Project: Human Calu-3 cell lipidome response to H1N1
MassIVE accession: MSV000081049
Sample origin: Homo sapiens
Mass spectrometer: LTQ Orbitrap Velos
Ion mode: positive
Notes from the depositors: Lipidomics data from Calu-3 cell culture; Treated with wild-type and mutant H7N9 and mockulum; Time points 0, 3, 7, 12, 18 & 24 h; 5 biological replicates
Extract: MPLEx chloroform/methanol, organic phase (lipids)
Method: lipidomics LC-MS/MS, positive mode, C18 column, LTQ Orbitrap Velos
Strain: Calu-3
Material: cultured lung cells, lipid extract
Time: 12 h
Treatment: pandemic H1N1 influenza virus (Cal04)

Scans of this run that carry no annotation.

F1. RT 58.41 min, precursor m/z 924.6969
245.7522	15;
554.0658	29;
575.0046	7;
600.1469	55;
615.6625	99;
677.7270	34;
744.5171	80;
746.7115	16;
761.2324	25;
766.0132	31;
815.8115	58;
836.7450	10;
862.8134	43;
865.7449	73;
903.8221	16;
906.0093	71;
906.7811	83;
919.7224	100

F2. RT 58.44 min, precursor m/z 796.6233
183.9848	100;
528.4182	5;
655.5442	22;
737.6888	12

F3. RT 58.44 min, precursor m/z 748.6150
183.9706	100;
185.0157	25;
186.0668	8;
607.5568	24

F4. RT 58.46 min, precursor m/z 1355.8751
732.6968	34;
743.4639	23;
746.7897	43;
747.6914	39;
815.0109	21;
828.3741	65;
836.5414	56;
863.6210	22;
914.2834	26;
928.0020	28;
979.9666	27;
1071.0560	18;
1128.0969	31;
1190.7341	19;
1193.6102	25;
1233.1528	48;
1241.0684	32;
1256.0549	30;
1294.8999	46;
1295.9957	29;
1303.5660	30;
1317.1219	100;
1324.4962	31;
1334.8549	39;
1337.0894	47;
1337.9366	67;
1343.9963	34;
1353.5085	19

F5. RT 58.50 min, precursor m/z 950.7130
223.1458	11;
240.1933	12;
241.7688	16;
311.3217	28;
369.2574	15;
386.7253	12;
471.3431	15;
504.3033	20;
534.1430	6;
562.6635	8;
576.2523	14;
610.5966	7;
648.2177	7;
740.8610	8;
760.5674	18;
768.8992	37;
780.7108	7;
791.5646	12;
827.5782	58;
829.7384	7;
832.7045	9;
873.7284	23;
887.7780	9;
890.3113	20;
890.9397	13;
892.1270	11;
896.8854	13;
932.7385	100

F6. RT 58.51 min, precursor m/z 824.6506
183.9961	100;
184.9740	15;
185.9775	8;
403.0705	2;
435.5332	2;
486.4213	3;
505.3546	2;
513.9587	4;
538.5083	2;
540.4373	3;
542.4178	2;
556.4376	2;
565.5424	2;
631.5671	3;
637.5719	2;
641.4553	6;
655.7394	2;
662.7349	3;
682.7485	8;
683.6985	13;
709.5267	3;
726.7578	4;
765.6135	28;
781.5079	2;
805.8044	2;
806.8047	7

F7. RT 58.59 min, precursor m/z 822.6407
184.0453	100;
510.5117	2;
639.6573	3;
681.6919	29;
762.8007	2;
763.6721	12

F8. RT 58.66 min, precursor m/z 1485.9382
369.3863	54;
479.5213	50;
670.6747	54;
691.9976	41;
722.2293	96;
725.6609	51;
730.6354	55;
732.8684	39;
736.7715	64;
740.7603	55;
742.6389	39;
750.7847	46;
762.8750	45;
764.8687	37;
768.7755	44;
783.8821	36;
795.4965	37;
844.3557	53;
905.6644	45;
988.8214	34;
1118.9546	43;
1120.8849	98;
1322.9707	61;
1384.8984	34;
1401.0695	59;
1437.1149	76;
1467.7415	100;
1468.3507	54

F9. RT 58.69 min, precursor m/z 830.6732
184.0297	52;
198.1104	18;
415.1310	17;
432.7827	8;
465.2263	14;
489.2927	10;
491.1855	29;
505.3857	17;
509.6592	18;
577.6071	36;
606.0569	37;
755.9008	36;
771.6494	69;
786.5431	34;
787.7877	41;
793.2268	10;
812.6187	100;
821.2158	47

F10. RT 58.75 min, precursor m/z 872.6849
184.1165	39;
427.1186	9;
464.4139	38;
476.3932	13;
478.5499	10;
490.4563	13;
492.4120	24;
508.5445	11;
532.6998	9;
563.4890	8;
568.7645	12;
589.2696	9;
591.8129	7;
687.6415	80;
688.9188	13;
689.7300	23;
731.7592	14;
785.7314	18;
788.2722	14;
809.5999	8;
812.4073	7;
813.7133	100;
814.7333	19;
827.2979	7;
829.5372	11;
837.4559	7;
855.4150	8;
856.0974	9

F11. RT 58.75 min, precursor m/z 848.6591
124.9996	3;
184.0730	100;
848.6572	32

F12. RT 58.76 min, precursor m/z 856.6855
184.0795	100;
228.0986	6;
319.9461	9;
465.4321	5;
478.3551	13;
485.0583	5;
488.0390	5;
498.2780	14;
504.5094	12;
517.6562	6;
538.6335	4;
547.0327	7;
571.7517	8;
673.4797	12;
710.4731	6;
730.3063	6;
733.8856	14;
769.4279	22;
785.4039	5;
796.6193	12;
797.7222	51;
801.4774	6;
813.4293	7;
816.2273	10;
819.9971	5;
824.1829	21;
837.9730	20;
848.1516	28

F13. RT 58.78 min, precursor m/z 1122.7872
325.1033	25;
389.9220	27;
450.1102	32;
493.1253	21;
534.0378	17;
538.4941	75;
656.4412	19;
673.9517	27;
689.3516	26;
716.0537	30;
726.2462	17;
771.9561	30;
814.7235	44;
818.7281	35;
826.7017	27;
831.2054	18;
840.0941	71;
934.5898	36;
972.3209	74;
1014.6466	22;
1035.0513	100;
1036.7698	24;
1039.4181	23;
1061.0631	28;
1062.8556	63;
1079.4161	45;
1084.1549	23;
1090.8732	17

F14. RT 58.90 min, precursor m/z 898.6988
246.0474	20;
252.9273	17;
283.1614	24;
389.3883	23;
412.6810	20;
464.4324	15;
490.1898	22;
492.5161	75;
504.5416	15;
505.4589	50;
519.5927	27;
530.1719	12;
532.1722	14;
571.2408	14;
573.6249	13;
652.7604	18;
697.7488	17;
776.6451	50;
797.5009	17;
801.4561	24;
810.9657	22;
832.4720	14;
838.5514	52;
839.7526	100;
843.4303	90;
880.1031	61;
881.6218	27;
889.1639	24

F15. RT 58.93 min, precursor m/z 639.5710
203.1686	2;
227.1612	2;
233.2223	3;
239.0763	2;
248.1818	3;
267.2774	3;
283.2807	72;
284.2164	44;
285.1698	4;
305.2006	8;
307.3229	32;
311.3208	70;
312.2635	100;
313.0063	8;
327.3158	4;
329.3199	3;
333.2466	6;
368.3943	3;
387.6575	7;
431.5304	2;
443.8414	4;
481.5279	3;
513.6667	3;
583.5522	2;
591.6881	5;
603.6354	7;
621.6962	30

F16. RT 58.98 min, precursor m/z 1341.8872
452.5308	10;
538.7865	15;
632.7958	24;
657.1302	9;
658.0113	15;
687.1609	13;
705.1906	13;
734.3942	14;
752.1339	6;
813.3304	14;
866.0111	14;
917.8560	12;
976.5532	23;
1020.3522	16;
1050.8800	5;
1057.3485	9;
1080.8695	11;
1107.0166	28;
1117.8596	14;
1118.9099	42;
1120.8367	64;
1128.0381	28;
1169.9664	28;
1179.9209	78;
1264.8804	39;
1268.8956	9;
1323.8679	100;
1324.4824	18

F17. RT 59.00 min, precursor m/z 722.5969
124.9999	3;
184.0732	100;
185.0769	24;
186.0775	11

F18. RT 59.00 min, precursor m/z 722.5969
184.0215	31;
184.9941	3;
270.7476	3;
299.1779	16;
343.1847	3;
347.0464	5;
381.2495	4;
383.3198	6;
401.3035	15;
402.4221	3;
403.3459	11;
431.4625	8;
446.8047	3;
577.6827	100;
594.4899	4;
598.8647	12;
599.5228	55;
602.7142	11;
624.6192	13;
635.6019	4;
677.6310	3;
678.7097	14;
679.7072	4

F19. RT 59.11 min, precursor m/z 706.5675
143.9342	29;
184.1301	25;
194.8152	14;
213.7899	13;
322.9664	31;
349.7728	29;
380.2228	67;
396.4121	16;
423.4326	19;
444.2329	100;
463.1960	27;
465.5175	22;
474.3383	26;
601.7528	15;
609.5241	23;
685.4648	34

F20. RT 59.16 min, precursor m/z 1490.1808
392.2974	5;
462.2070	4;
619.5266	30;
706.6438	4;
718.6753	42;
720.7371	5;
730.6740	17;
732.6682	9;
743.5912	6;
744.7350	57;
745.6857	8;
746.6947	100;
758.6101	11;
760.7211	27;
768.6315	5;
770.5607	10;
771.6040	4;
772.6715	40;
786.8218	7;
787.6976	5;
798.7854	12;
929.7941	8;
983.1631	5;
1219.0834	4;
1410.8362	7;
1431.2438	9;
1458.9110	4;
1460.9482	5

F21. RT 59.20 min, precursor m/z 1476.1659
392.3027	11;
580.2163	7;
589.7700	4;
603.7209	11;
604.8172	15;
605.6545	100;
631.7355	5;
716.6823	10;
729.8942	10;
730.7465	68;
731.7451	4;
732.7140	7;
744.8844	31;
745.6949	5;
746.7343	82;
756.8300	4;
758.7510	19;
761.5455	8;
772.7413	6;
773.6863	5;
774.7686	9;
800.6051	4;
968.7432	5;
997.0525	21;
1219.9032	4;
1430.0717	4;
1458.1289	6;
1472.3778	4

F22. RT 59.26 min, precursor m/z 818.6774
124.9997	2;
146.9816	6;
184.0729	100;
185.0766	10;
186.0772	10;
635.5356	4;
759.5257	7

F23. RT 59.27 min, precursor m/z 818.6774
255.8537	3;
284.8691	2;
341.4055	3;
371.2786	2;
380.4477	3;
497.0249	3;
522.2539	7;
631.3446	6;
655.5573	6;
695.5129	6;
709.0562	3;
714.4932	3;
720.5601	4;
739.8622	2;
759.6877	100;
775.7443	8;
782.7997	2

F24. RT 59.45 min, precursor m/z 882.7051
306.1625	17;
414.3097	5;
445.3153	6;
464.4174	11;
474.7971	6;
478.4792	100;
492.3516	24;
504.7367	18;
545.2084	8;
552.7196	6;
577.9324	5;
603.9478	37;
650.2435	8;
659.6509	6;
671.4842	7;
697.4457	10;
745.6403	6;
777.9877	7;
781.6478	7;
787.5098	10;
795.6489	22;
798.7632	7;
822.6565	8;
823.8983	8;
852.2179	8;
864.5525	9;
865.7021	15;
869.4056	5

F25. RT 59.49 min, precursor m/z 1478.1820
606.7214	16;
607.6226	9;
704.8128	16;
706.1230	18;
706.7271	72;
718.7423	30;
720.5913	18;
731.5392	8;
732.7355	27;
734.4996	23;
746.5450	66;
748.6581	15;
758.7070	28;
760.6874	100;
772.7174	74;
773.6639	11;
774.6725	46;
786.7273	10;
867.5747	8;
927.7202	9;
941.9000	9;
955.8916	16;
956.6512	22;
998.0247	9;
998.9780	13;
1267.1654	18;
1371.1631	8;
1419.3442	8

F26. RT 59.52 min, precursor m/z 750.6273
136.1776	4;
149.0082	5;
160.8588	7;
184.0116	100;
184.9809	52;
185.9857	38;
187.0075	3;
388.7484	3;
405.1110	4;
424.7720	2;
469.1650	21;
489.2499	3;
568.6137	10;
626.7112	2;
627.6261	10;
631.5266	10;
653.5330	73;
655.2797	7;
701.2581	4;
733.5818	3

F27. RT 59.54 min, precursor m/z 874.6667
184.0258	100;
274.1182	4;
278.0953	2;
293.0913	2;
406.3525	3;
464.2266	3;
492.4705	25;
551.3351	3;
562.2059	7;
564.6855	7;
565.6071	3;
580.5892	6;
592.3282	8;
593.6826	4;
604.4431	2;
613.0912	4;
621.3977	3;
667.6679	3;
689.9237	3;
691.6185	8;
787.3403	9;
814.6611	16;
815.6824	15;
855.7881	3

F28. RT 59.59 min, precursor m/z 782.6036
93.0703	3;
95.0860	3;
97.1017	3;
121.1012	4;
135.1160	2;
146.9816	69;
164.0077	2;
184.0729	100;
264.2674	6;
358.3095	5;
362.0290	2;
389.3080	3;
390.3081	7;
391.3109	5;
522.9785	2;
577.4890	4;
577.5650	17;
599.4794	6;
599.5511	9;
641.5914	6;
723.5303	37;
782.6012	2

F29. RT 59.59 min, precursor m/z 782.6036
245.9747	2;
256.0900	4;
266.2565	2;
307.0838	3;
312.9403	5;
316.3347	6;
352.9373	4;
367.4484	2;
376.1213	5;
419.3183	2;
421.9464	6;
483.2976	2;
500.4422	5;
527.8214	2;
579.6948	3;
585.8153	3;
599.7672	10;
602.6270	5;
703.1997	4;
723.5817	100;
764.9186	13

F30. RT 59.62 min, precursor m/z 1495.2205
720.5733	2;
721.7466	2;
746.6737	14;
747.6691	18;
748.6582	100;
749.6479	22;
750.6370	5;
760.7038	3;
761.6686	3;
762.6669	16;
763.6339	3;
774.6038	3;
775.7313	2;
930.7286	2;
931.7123	7;
1436.2460	3;
1437.2954	4

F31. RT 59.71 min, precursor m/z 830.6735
184.0909	100;
185.0430	33;
371.3065	6;
446.4702	21;
456.0652	9;
475.2610	17;
492.9094	27;
499.5856	4;
504.2378	14;
510.3943	12;
511.1205	6;
532.7219	7;
551.4702	21;
556.7981	9;
633.7148	6;
645.6180	17;
647.8807	13;
686.2426	13;
687.8712	28;
690.8704	7;
696.0952	28;
742.7788	33;
772.6942	17;
780.7416	13;
788.9120	7;
812.7267	28;
813.4895	9

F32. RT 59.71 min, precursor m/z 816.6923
124.9998	6;
184.0731	100;
185.0767	27;
186.0775	15

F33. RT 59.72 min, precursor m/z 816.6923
183.9927	100;
184.9894	36;
185.9968	17;
631.6838	5;
718.5854	2;
757.6627	9;
773.5394	2;
798.7860	29

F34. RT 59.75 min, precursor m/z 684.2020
147.0655	3;
149.0448	36;
167.0553	6;
207.0322	3;
221.0843	41;
223.0636	7;
225.0426	32;
239.0949	17;
266.9991	4;
281.0510	15;
285.0096	25;
295.1035	3;
299.0615	17;
324.9860	3;
341.0177	72;
342.9961	2;
355.0700	58;
359.0283	100;
400.9845	13;
415.0372	3;
418.9948	7;
429.0884	29;
475.0036	6

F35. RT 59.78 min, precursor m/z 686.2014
149.0447	51;
151.0413	10;
167.0546	11;
221.0840	59;
222.0844	16;
223.0791	20;
225.0427	41;
227.0390	17;
239.0944	22;
281.0510	14;
283.0472	10;
285.0094	22;
287.0067	15;
299.0615	22;
341.0172	61;
342.0172	34;
343.0149	61;
355.0694	52;
356.0707	27;
357.0672	60;
359.0280	87;
360.0284	43;
361.0256	100;
400.9843	10;
402.9812	13;
429.0885	20;
430.0892	16;
431.0862	47

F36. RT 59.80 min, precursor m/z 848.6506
183.9631	100;
492.4094	2;
494.7044	3;
552.4115	2;
566.7750	3;
641.6288	2;
665.6180	4;
725.7937	3;
774.8031	3;
788.7432	6;
789.6675	42

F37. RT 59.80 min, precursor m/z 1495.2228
720.0122	5;
720.6511	21;
721.7485	11;
734.7314	3;
744.6063	3;
745.6155	3;
746.6620	91;
747.6475	35;
748.6372	100;
749.6442	39;
750.7469	3;
760.6674	15;
761.6274	8;
762.7958	17;
763.7781	7;
773.8850	4;
774.7232	28;
775.7411	11;
788.8141	5;
789.6729	2;
903.6519	2;
929.7375	9;
930.7507	7;
931.8065	9;
932.7915	3;
1435.2556	7;
1436.4220	3

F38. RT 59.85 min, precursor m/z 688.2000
149.0448	87;
150.0440	18;
151.0416	39;
167.0554	15;
221.0842	45;
222.0849	21;
223.0802	38;
225.0428	48;
226.0430	20;
227.0393	40;
239.0953	17;
283.0476	16;
285.0086	25;
286.0099	21;
287.0067	40;
301.0590	21;
341.0157	20;
342.0175	28;
343.0157	61;
344.0149	22;
345.0143	28;
357.0674	32;
359.0297	29;
360.0280	33;
361.0261	100;
362.0261	36;
363.0235	40;
402.9833	20

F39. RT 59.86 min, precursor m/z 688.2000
317.8558	22;
342.1039	15;
349.3846	13;
350.2901	43;
358.0784	20;
360.0059	37;
431.1511	100;
432.3105	25;
433.1952	85;
434.2010	58;
449.2197	23;
542.4019	10;
613.6277	14;
628.2435	14;
669.6577	50;
671.5699	39

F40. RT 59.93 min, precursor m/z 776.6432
184.0193	100;
185.0284	28;
186.0026	12

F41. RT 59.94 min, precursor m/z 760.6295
184.0647	100;
409.8423	3;
463.3045	4;
464.3808	6;
517.4329	4;
637.6990	6;
662.7076	7;
697.4021	2;
717.6178	4;
745.6305	3

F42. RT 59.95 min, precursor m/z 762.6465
124.9999	5;
184.0732	100;
185.0768	14;
186.0773	5;
322.3466	15

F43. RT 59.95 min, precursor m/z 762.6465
184.0520	12;
185.0506	3;
294.3335	10;
296.3088	2;
322.3036	100;
323.3559	12;
325.2836	3;
476.3367	7;
570.5959	2;
610.5782	2;
719.7656	3;
744.8414	2

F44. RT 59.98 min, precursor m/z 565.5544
113.0567	7;
113.8948	4;
123.1504	9;
127.1113	65;
137.1425	58;
154.0857	10;
155.0860	44;
165.1152	19;
169.1992	66;
193.1862	12;
197.1994	6;
211.1815	8;
239.2872	41;
253.1859	100;
281.3095	4;
285.3521	10;
298.2106	6;
364.0218	6;
425.6870	6;
467.2828	6;
477.1804	6

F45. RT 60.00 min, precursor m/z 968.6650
265.0046	6;
326.2118	11;
358.1136	8;
364.3596	11;
436.9332	33;
476.3142	8;
503.5392	15;
587.6069	25;
600.8777	8;
626.7162	100;
686.2607	19;
694.4197	13;
766.3909	4;
775.2679	9;
787.0828	9;
793.3290	7;
828.3096	10;
835.8062	9;
849.6727	18;
861.2819	15;
869.8446	12;
881.6627	8;
908.0281	12;
929.3600	11;
941.5002	9;
945.4233	8;
949.8740	39;
951.0280	15

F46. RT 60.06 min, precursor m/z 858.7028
183.9649	100;
185.1254	9;
307.1834	6;
326.0341	3;
374.6859	7;
466.3935	7;
492.3865	43;
514.4766	5;
532.3762	20;
551.7374	9;
568.7026	9;
573.2682	4;
576.3259	7;
588.3088	9;
597.3777	2;
620.4440	10;
638.5631	4;
651.3562	10;
676.5830	7;
689.3754	15;
734.5419	4;
743.7139	11;
758.5908	5;
776.7881	16;
781.3571	5;
799.6606	71;
801.5227	7;
840.3895	5

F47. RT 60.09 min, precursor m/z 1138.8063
367.7113	14;
390.2473	8;
576.8127	13;
577.9288	11;
603.2025	6;
741.7133	10;
768.2340	22;
770.6039	11;
779.6101	15;
794.0612	11;
835.3981	13;
906.6940	18;
945.4922	4;
997.7500	16;
1011.7119	10;
1022.9800	5;
1066.7106	23;
1078.9741	33;
1120.8270	100

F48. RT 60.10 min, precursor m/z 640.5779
175.2287	2;
264.3258	10;
283.3049	38;
285.3294	21;
301.2318	5;
312.3685	35;
313.2994	7;
340.1857	3;
346.2557	6;
357.4418	5;
389.3528	9;
390.3470	6;
416.4403	2;
422.5076	4;
458.4175	9;
468.4883	2;
504.4627	5;
605.6631	11;
610.6530	14;
612.5892	5;
620.7726	5;
622.7392	100

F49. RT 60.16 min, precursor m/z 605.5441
135.1290	10;
136.1388	3;
149.1144	7;
163.0481	8;
165.1411	9;
193.1202	6;
209.0623	6;
237.0928	6;
247.2722	9;
248.1908	8;
249.2351	10;
265.1587	100;
266.3242	33;
267.3132	42;
320.2417	3;
321.2941	12;
338.3058	4;
339.3741	4;
340.3947	17;
341.3331	8;
424.2439	4;
433.6956	3;
511.4091	3;
520.6453	6;
531.5104	36;
532.4392	5;
549.5516	8;
587.7156	4

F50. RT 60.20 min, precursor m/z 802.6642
183.9822	100;
184.9510	16;
185.9746	5;
620.0806	2;
661.6648	2;
759.6881	18

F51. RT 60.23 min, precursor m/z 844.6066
184.0739	6;
490.3982	4;
659.6486	100;
660.7610	4;
661.6404	3;
703.6172	2;
721.6840	4;
746.6702	5;
785.6095	56;
801.6826	4;
826.7971	7;
835.9624	5
